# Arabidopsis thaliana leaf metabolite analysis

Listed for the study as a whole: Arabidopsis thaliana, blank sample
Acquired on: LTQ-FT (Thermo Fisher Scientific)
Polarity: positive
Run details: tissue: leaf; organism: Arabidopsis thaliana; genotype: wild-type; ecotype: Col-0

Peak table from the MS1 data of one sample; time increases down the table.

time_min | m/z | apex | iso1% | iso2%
46.25 | 376.042 | 1.1e4 | - | -
46.27 | 271.188 | 2.0e4 | - | -
46.27 | 877.493 | 1.8e4 | - | -
46.30 | 953.420 | 1.8e4 | - | -
46.34 | 958.578 | 1.2e4 | - | -
46.39 | 1141.658 | 8.4e3 | - | -
46.40 | 609.296 | 1.5e4 | - | -
46.40 | 609.263 | 6.7e3 | - | -
46.43 | 1316.635 | 1.4e4 | - | -
46.43 | 959.080 | 1.2e4 | - | -
46.45 | 380.032 | 2.5e4 | - | -
46.45 | 977.560 | 2.2e4 | 36 | -
46.45 | 607.265 | 1.5e4 | - | -
46.45 | 309.004 | 1.3e4 | - | -
46.46 | 377.041 | 1.4e4 | - | -
46.46 | 1123.776 | 9.6e3 | - | -
46.48 | 961.547 | 7.4e3 | - | -
46.49 | 1280.214 | 1.7e4 | - | -
46.51 | 616.501 | 2.1e4 | - | -
46.51 | 906.490 | 1.3e4 | - | -
46.52 | 378.039 | 9.9e3 | - | -
46.52 | 810.935 | 7.7e3 | - | -
46.55 | 877.492 | 3.5e4 | 50 | -
46.57 | 847.482 | 3.0e4 | - | -
46.57 | 962.614 | 1.1e4 | - | -
46.60 | 956.590 | 1.0e4 | - | -
46.60 | 540.613 | 1.0e4 | - | -
46.62 | 958.638 | 2.0e4 | - | -
46.62 | 235.177 | 1.9e4 | - | -
46.62 | 977.560 | 1.5e4 | - | -
46.62 | 1121.641 | 1.3e4 | - | -
46.63 | 376.042 | 9.5e3 | - | -
46.68 | 1024.560 | 1.7e4 | - | -
46.68 | 1120.728 | 8.1e3 | - | -
46.69 | 489.279 | 1.7e4 | - | -
46.74 | 905.487 | 3.5e4 | - | -
46.74 | 308.003 | 1.6e4 | - | -
46.78 | 874.501 | 2.7e4 | - | -
46.78 | 906.488 | 1.5e4 | - | -
46.78 | 891.506 | 1.2e4 | - | -
46.80 | 875.475 | 3.0e4 | - | -
46.81 | 901.492 | 1.2e4 | - | -
46.83 | 615.498 | 3.8e4 | - | -
46.84 | 1254.532 | 1.7e4 | - | -
46.84 | 1141.658 | 1.5e4 | - | -
46.86 | 757.413 | 3.7e4 | 66 | -
46.86 | 953.427 | 1.7e4 | - | -
46.86 | 607.265 | 1.4e4 | - | -
46.89 | 977.559 | 1.8e4 | - | -
46.92 | 609.291 | 1.3e4 | - | -
46.92 | 376.042 | 1.2e4 | - | -
46.93 | 1023.557 | 3.2e4 | - | -
46.93 | 956.659 | 8.7e3 | - | -
46.95 | 1280.214 | 1.8e4 | - | -
46.98 | 616.502 | 2.0e4 | - | -
46.99 | 1081.610 | 1.7e4 | - | -
47.03 | 236.184 | 3.3e4 | - | -
47.03 | 1316.637 | 1.3e4 | - | -
47.03 | 236.183 | 9.6e3 | - | -
47.03 | 956.588 | 8.0e3 | - | -
47.03 | 1314.633 | 7.9e3 | - | -
47.06 | 613.410 | 1.3e4 | - | -
47.06 | 311.001 | 1.1e4 | - | -
47.09 | 963.593 | 2.5e4 | - | -
47.09 | 831.430 | 1.9e4 | - | -
47.09 | 1121.640 | 1.7e4 | - | -
47.10 | 1170.504 | 9.7e3 | - | -
47.12 | 609.291 | 1.9e4 | - | -
47.12 | 309.004 | 1.3e4 | - | -
47.13 | 1081.610 | 1.3e4 | - | -
47.13 | 815.428 | 1.0e4 | - | -
47.15 | 379.038 | 1.0e4 | - | -
47.22 | 1254.535 | 1.3e4 | - | -
47.27 | 847.481 | 3.0e4 | 44 | -
47.27 | 877.493 | 2.8e4 | - | -
47.28 | 307.995 | 8.8e3 | - | -
47.30 | 875.476 | 2.9e4 | 75 | -
47.33 | 958.636 | 1.9e4 | - | -
47.34 | 1123.778 | 1.0e4 | - | -
47.34 | 309.993 | 7.6e3 | - | -
47.37 | 271.188 | 2.2e4 | - | -
47.37 | 310.000 | 1.4e4 | - | -
47.39 | 1024.560 | 1.9e4 | - | -
47.41 | 1124.772 | 8.1e3 | - | -
47.42 | 616.502 | 1.2e4 | - | -
47.47 | 1141.657 | 1.5e4 | - | -
47.51 | 838.531 | 1.7e4 | - | -
47.54 | 235.182 | 3.7e4 | - | -
47.54 | 961.548 | 8.9e3 | - | -
47.56 | 847.482 | 3.1e4 | - | -
47.56 | 609.291 | 1.2e4 | - | -
47.57 | 1122.646 | 1.5e4 | - | -
47.59 | 1253.531 | 1.3e4 | - | -
47.59 | 1124.783 | 8.2e3 | - | -
47.60 | 378.039 | 1.1e4 | - | -
47.69 | 236.184 | 3.2e4 | - | -
47.71 | 309.004 | 1.2e4 | - | -
47.71 | 838.532 | 1.1e4 | - | -
47.73 | 1121.640 | 1.3e4 | - | -
47.73 | 379.038 | 1.3e4 | - | -
47.73 | 1123.777 | 1.2e4 | - | -
47.77 | 875.477 | 1.8e4 | - | -
47.79 | 815.455 | 3.2e4 | 61 | -
47.80 | 271.188 | 1.7e4 | - | -
47.80 | 308.003 | 1.5e4 | - | -
47.82 | 607.265 | 1.4e4 | - | -
47.82 | 376.042 | 1.1e4 | - | -
47.91 | 1198.646 | 2.4e4 | - | -
47.94 | 1127.691 | 1.5e4 | - | -
47.95 | 849.386 | 2.3e4 | - | -
48.00 | 1155.492 | 2.8e4 | - | -
48.00 | 953.412 | 2.1e4 | - | -
48.01 | 407.208 | 3.9e4 | 54 | -
48.01 | 847.482 | 2.5e4 | 46 | -
48.01 | 797.495 | 1.4e4 | - | -
48.04 | 792.463 | 1.8e4 | - | -
48.06 | 1154.491 | 3.9e4 | - | -
48.06 | 615.417 | 3.3e4 | - | -
48.06 | 775.436 | 1.1e4 | - | -
48.07 | 1198.143 | 2.7e4 | - | -
48.07 | 309.993 | 1.2e4 | - | -
48.09 | 859.415 | 3.2e4 | - | -
48.09 | 797.397 | 1.1e4 | - | -
48.10 | 1121.640 | 1.9e4 | - | -
48.10 | 877.492 | 9.8e3 | - | -
48.12 | 271.188 | 1.8e4 | - | -
48.16 | 271.188 | 1.7e4 | - | -
48.18 | 961.587 | 1.6e4 | - | -
48.19 | 956.631 | 1.6e4 | - | -
48.32 | 844.490 | 2.6e4 | - | -
48.32 | 847.483 | 9.5e3 | - | -
48.41 | 1082.612 | 1.3e4 | - | -
48.42 | 376.042 | 1.3e4 | - | -
48.51 | 377.041 | 1.0e4 | - | -
48.53 | 845.445 | 3.2e4 | - | -
48.53 | 1416.768 | 1.6e4 | - | -
48.56 | 645.436 | 3.3e4 | - | -
48.56 | 1254.534 | 1.5e4 | - | -
48.57 | 891.442 | 1.8e4 | - | -
48.59 | 613.410 | 1.5e4 | - | -
48.61 | 646.439 | 1.5e4 | - | -
48.61 | 1184.521 | 1.5e4 | - | -
48.62 | 846.448 | 1.8e4 | - | -
48.64 | 847.482 | 2.3e4 | - | -
48.64 | 881.413 | 1.7e4 | - | -
48.64 | 1109.663 | 1.5e4 | - | -
48.65 | 607.265 | 1.7e4 | - | -
48.67 | 311.001 | 1.7e4 | - | -
48.67 | 829.439 | 1.3e4 | - | -
48.68 | 271.188 | 1.9e4 | - | -
48.70 | 807.488 | 2.6e4 | - | -
48.70 | 831.477 | 2.5e4 | - | -
48.70 | 1182.519 | 1.8e4 | - | -
48.71 | 1415.761 | 2.0e4 | - | -
48.73 | 825.519 | 2.3e4 | - | -
48.73 | 1184.517 | 2.0e4 | - | -
48.73 | 1121.639 | 1.2e4 | - | -
48.74 | 808.492 | 1.4e4 | - | -
48.77 | 857.466 | 3.1e4 | - | -
48.77 | 1214.159 | 1.7e4 | - | -
48.79 | 236.184 | 2.3e4 | - | -
48.79 | 1254.534 | 1.0e4 | - | -
48.92 | 1122.643 | 1.0e4 | - | -
48.95 | 799.460 | 1.7e4 | - | -
48.98 | 1121.639 | 1.5e4 | - | -
48.98 | 1127.693 | 9.7e3 | - | -
48.98 | 1254.531 | 8.1e3 | - | -
49.03 | 376.042 | 1.3e4 | - | -
49.08 | 1082.612 | 9.7e3 | - | -
49.12 | 1122.644 | 1.4e4 | - | -
49.12 | 311.001 | 1.1e4 | - | -
49.15 | 271.188 | 2.1e4 | - | -
49.18 | 378.039 | 1.0e4 | - | -
49.18 | 1123.789 | 6.9e3 | - | -
49.20 | 852.510 | 2.7e4 | 68 | -
49.20 | 613.409 | 1.0e4 | - | -
49.21 | 1081.610 | 1.5e4 | - | -
49.21 | 873.441 | 1.5e4 | - | -
49.23 | 1141.660 | 1.1e4 | - | -
49.24 | 235.185 | 8.3e3 | - | -
49.26 | 236.184 | 3.7e4 | - | -
49.27 | 379.038 | 1.1e4 | - | -
49.29 | 1121.640 | 1.7e4 | - | -
49.29 | 1109.664 | 1.1e4 | - | -
49.35 | 609.290 | 1.2e4 | - | -
49.49 | 810.437 | 7.9e3 | - | -
49.53 | 311.995 | 3.0e4 | - | -
49.53 | 380.032 | 2.5e4 | - | -
49.56 | 829.471 | 3.0e4 | 66 | -
49.58 | 873.441 | 1.6e4 | - | -
49.59 | 852.510 | 2.8e4 | - | -
49.62 | 308.003 | 1.2e4 | - | -
49.64 | 1254.533 | 1.2e4 | - | -
49.65 | 1141.655 | 1.2e4 | - | -
49.67 | 1175.623 | 1.0e4 | - | -
49.68 | 953.428 | 1.8e4 | - | -
49.71 | 607.265 | 1.5e4 | - | -
49.71 | 1082.612 | 8.8e3 | - | -
49.73 | 236.184 | 3.5e4 | - | -
49.78 | 309.004 | 1.2e4 | - | -
49.78 | 1127.692 | 1.1e4 | - | -
49.79 | 310.000 | 1.3e4 | - | -
49.81 | 271.188 | 1.7e4 | - | -
49.84 | 379.038 | 1.2e4 | - | -
49.85 | 829.471 | 2.4e4 | - | -
49.85 | 378.039 | 8.2e3 | - | -
49.88 | 309.993 | 7.9e3 | - | -
49.90 | 1141.658 | 8.6e3 | - | -
50.00 | 1109.664 | 9.8e3 | - | -
50.10 | 380.032 | 2.6e4 | - | -
50.10 | 377.041 | 1.3e4 | - | -
50.13 | 811.418 | 2.5e4 | - | -
50.13 | 1254.533 | 1.6e4 | - | -
50.16 | 540.612 | 1.7e4 | - | -
50.19 | 235.178 | 1.9e4 | - | -
50.19 | 378.038 | 1.4e4 | - | -
50.28 | 309.004 | 1.2e4 | - | -
50.31 | 236.184 | 3.6e4 | - | -
50.31 | 377.041 | 1.3e4 | - | -
50.31 | 271.188 | 1.0e4 | - | -
50.32 | 829.471 | 2.7e4 | - | -
50.32 | 1122.645 | 1.3e4 | - | -
50.34 | 308.003 | 1.4e4 | - | -
50.37 | 1121.640 | 1.7e4 | - | -
50.37 | 309.993 | 8.5e3 | - | -
50.40 | 953.426 | 1.9e4 | - | -
50.48 | 311.995 | 3.4e4 | - | -
50.48 | 1175.620 | 1.8e4 | - | -
50.48 | 1141.657 | 1.2e4 | - | -
50.52 | 307.996 | 1.3e4 | - | -
50.54 | 378.039 | 1.2e4 | - | -
50.54 | 271.188 | 8.9e3 | - | -
50.55 | 613.482 | 1.3e4 | - | -
50.61 | 1081.610 | 1.6e4 | - | -
50.63 | 377.041 | 1.4e4 | - | -
50.64 | 376.042 | 1.3e4 | - | -
50.69 | 829.471 | 2.1e4 | - | -
50.73 | 1122.644 | 1.2e4 | - | -
50.75 | 1127.693 | 1.3e4 | - | -
50.78 | 793.567 | 8.7e3 | - | -
50.79 | 311.001 | 1.4e4 | - | -
50.81 | 889.492 | 1.5e4 | - | -
50.83 | 1255.532 | 1.2e4 | - | -
50.83 | 859.487 | 7.6e3 | - | -
50.90 | 953.431 | 1.7e4 | - | -
50.90 | 307.996 | 8.1e3 | - | -
50.93 | 1122.645 | 9.9e3 | - | -
50.95 | 797.517 | 2.0e4 | - | -
51.01 | 310.000 | 1.4e4 | - | -
51.02 | 793.566 | 1.3e4 | - | -
51.02 | 271.188 | 8.1e3 | - | -
51.04 | 421.224 | 2.2e4 | - | -
51.04 | 1122.642 | 1.1e4 | - | -
51.05 | 1120.732 | 1.2e4 | - | -
51.07 | 825.447 | 1.9e4 | - | -
51.08 | 1212.663 | 2.7e4 | - | -
51.08 | 1123.583 | 7.8e3 | - | -
51.10 | 1038.672 | 3.4e4 | - | -
51.10 | 822.468 | 2.6e4 | - | -
51.10 | 1182.523 | 2.2e4 | - | -
51.11 | 311.995 | 3.4e4 | - | -
51.11 | 421.224 | 3.2e4 | - | -
51.11 | 1211.659 | 2.1e4 | - | -
51.11 | 1121.639 | 2.1e4 | - | -
51.13 | 379.038 | 2.0e4 | - | -
51.13 | 309.994 | 7.3e3 | - | -
51.14 | 1119.726 | 2.7e4 | - | -
51.14 | 822.969 | 2.6e4 | - | -
51.14 | 1223.711 | 2.1e4 | 115 | -
51.16 | 607.265 | 1.7e4 | - | -
51.17 | 887.447 | 3.6e4 | 63 | -
51.19 | 1118.723 | 3.5e4 | - | -
51.19 | 805.501 | 1.3e4 | - | -
51.19 | 1039.676 | 9.7e3 | - | -
51.28 | 1124.782 | 1.3e4 | - | -
51.28 | 235.186 | 7.0e3 | - | -
51.30 | 1384.811 | 1.0e4 | - | -
51.34 | 1254.534 | 2.4e4 | - | -
51.36 | 1123.483 | 7.1e3 | - | -
51.37 | 609.290 | 1.4e4 | - | -
51.43 | 309.004 | 1.6e4 | - | -
51.46 | 271.188 | 1.1e4 | - | -
51.48 | 1121.640 | 1.6e4 | - | -
51.49 | 377.042 | 1.4e4 | - | -
51.53 | 407.245 | 2.1e4 | - | -
51.53 | 1082.615 | 8.1e3 | - | -
51.56 | 235.182 | 3.4e4 | - | -
51.56 | 1253.530 | 3.2e4 | - | -
51.60 | 376.042 | 1.2e4 | - | -
51.62 | 1198.181 | 1.5e4 | - | -
51.63 | 1176.623 | 1.2e4 | - | -
51.66 | 308.003 | 1.7e4 | - | -
51.68 | 1123.569 | 1.0e4 | - | -
51.69 | 811.418 | 2.8e4 | - | -
51.69 | 1125.631 | 1.6e4 | - | -
51.71 | 1198.682 | 2.0e4 | - | -
51.71 | 377.041 | 1.5e4 | - | -
51.71 | 1123.775 | 1.1e4 | - | -
51.72 | 813.491 | 2.6e4 | - | -
51.72 | 1103.702 | 2.2e4 | - | -
51.74 | 1385.819 | 1.6e4 | - | -
51.75 | 613.483 | 3.5e4 | - | -
51.75 | 407.747 | 1.4e4 | - | -
51.77 | 1141.659 | 1.7e4 | - | -
51.77 | 1122.645 | 1.2e4 | - | -
51.84 | 860.492 | 1.2e4 | - | -
51.87 | 1383.809 | 2.5e4 | - | -
51.87 | 311.001 | 1.5e4 | - | -
51.87 | 885.496 | 1.2e4 | - | -
51.87 | 814.494 | 1.1e4 | - | -
51.89 | 873.476 | 2.2e4 | - | -
51.90 | 852.546 | 3.1e4 | - | -
51.90 | 1081.611 | 2.6e4 | - | -
51.90 | 793.565 | 2.3e4 | - | -
51.97 | 1123.782 | 8.5e3 | - | -
52.00 | 1198.183 | 1.5e4 | - | -
52.01 | 827.492 | 1.1e4 | - | -
52.06 | 614.486 | 2.0e4 | - | -
52.06 | 1109.662 | 1.3e4 | - | -
52.07 | 235.183 | 3.6e4 | - | -
52.12 | 861.496 | 1.3e4 | - | -
52.13 | 1127.689 | 1.8e4 | - | -
52.13 | 1119.724 | 1.5e4 | - | -
52.15 | 1124.781 | 7.3e3 | - | -
52.18 | 860.492 | 1.2e4 | - | -
52.21 | 1255.532 | 1.5e4 | - | -
52.21 | 1122.643 | 1.4e4 | - | -
52.24 | 376.042 | 1.2e4 | - | -
52.25 | 1384.813 | 2.0e4 | - | -
52.28 | 310.000 | 1.8e4 | - | -
52.28 | 1152.562 | 1.2e4 | - | -
52.33 | 1198.180 | 1.5e4 | - | -
52.33 | 1123.777 | 9.1e3 | - | -
52.36 | 607.265 | 2.6e4 | - | -
52.37 | 887.503 | 1.6e4 | - | -
52.37 | 311.001 | 9.6e3 | - | -
52.45 | 860.492 | 1.8e4 | - | -
52.45 | 1109.663 | 1.2e4 | - | -
52.46 | 1081.610 | 2.4e4 | - | -
52.50 | 799.524 | 2.2e4 | - | -
52.50 | 376.042 | 1.4e4 | - | -
52.54 | 1123.578 | 1.1e4 | - | -
52.57 | 1141.668 | 1.9e4 | - | -
52.60 | 311.001 | 1.3e4 | - | -
52.63 | 236.185 | 1.5e4 | - | -
52.66 | 1254.536 | 2.2e4 | - | -
52.66 | 1122.644 | 1.8e4 | - | -
52.69 | 376.042 | 1.1e4 | - | -
52.78 | 1123.566 | 1.2e4 | - | -
52.81 | 1103.701 | 1.6e4 | - | -
52.81 | 1119.727 | 1.3e4 | - | -
52.90 | 1127.690 | 2.2e4 | - | -
52.93 | 1123.584 | 8.6e3 | - | -
52.95 | 1082.616 | 1.4e4 | - | -
52.97 | 236.185 | 3.7e4 | - | -
52.97 | 1253.531 | 1.7e4 | - | -
52.97 | 376.042 | 8.2e3 | - | -
52.98 | 235.178 | 2.9e4 | - | -
52.98 | 1121.641 | 2.6e4 | - | -
52.99 | 1109.663 | 1.8e4 | - | -
53.03 | 310.001 | 1.2e4 | - | -
53.03 | 1254.532 | 8.3e3 | - | -
53.06 | 1124.783 | 8.6e3 | - | -
53.07 | 380.032 | 2.3e4 | - | -
53.07 | 235.185 | 8.4e3 | - | -
53.10 | 1122.643 | 1.9e4 | - | -
53.16 | 608.267 | 1.0e4 | - | -
53.22 | 310.000 | 1.5e4 | - | -
53.24 | 271.188 | 2.4e4 | - | -
53.33 | 309.004 | 1.2e4 | - | -
53.37 | 953.429 | 2.6e4 | - | -
53.40 | 376.042 | 8.7e3 | - | -
53.48 | 810.431 | 1.6e4 | - | -
53.59 | 271.188 | 3.3e4 | - | -
53.60 | 1123.581 | 1.1e4 | - | -
53.63 | 857.502 | 2.7e4 | - | -
53.65 | 953.435 | 1.9e4 | - | -
53.65 | 1123.778 | 1.3e4 | - | -
53.80 | 1119.726 | 1.7e4 | - | -
53.84 | 1126.631 | 8.7e3 | - | -
53.95 | 1110.665 | 1.3e4 | - | -
53.96 | 1081.610 | 2.3e4 | - | -
53.98 | 311.995 | 2.5e4 | - | -
54.04 | 1123.583 | 1.1e4 | - | -
54.07 | 609.292 | 9.9e3 | - | -
54.12 | 1124.779 | 1.2e4 | - | -
54.18 | 310.001 | 1.1e4 | - | -
54.22 | 1123.777 | 1.2e4 | - | -
54.24 | 380.032 | 1.8e4 | - | -
54.25 | 811.418 | 2.5e4 | - | -
54.28 | 1123.565 | 1.6e4 | - | -
54.30 | 1082.610 | 1.1e4 | - | -
54.31 | 1123.584 | 1.2e4 | - | -
54.33 | 953.438 | 2.2e4 | - | -
54.34 | 810.934 | 9.7e3 | - | -
54.37 | 311.995 | 2.6e4 | - | -
54.40 | 609.263 | 1.1e4 | - | -
54.42 | 1081.610 | 2.1e4 | - | -
54.46 | 1121.640 | 3.0e4 | - | -
54.49 | 1126.630 | 6.6e3 | - | -
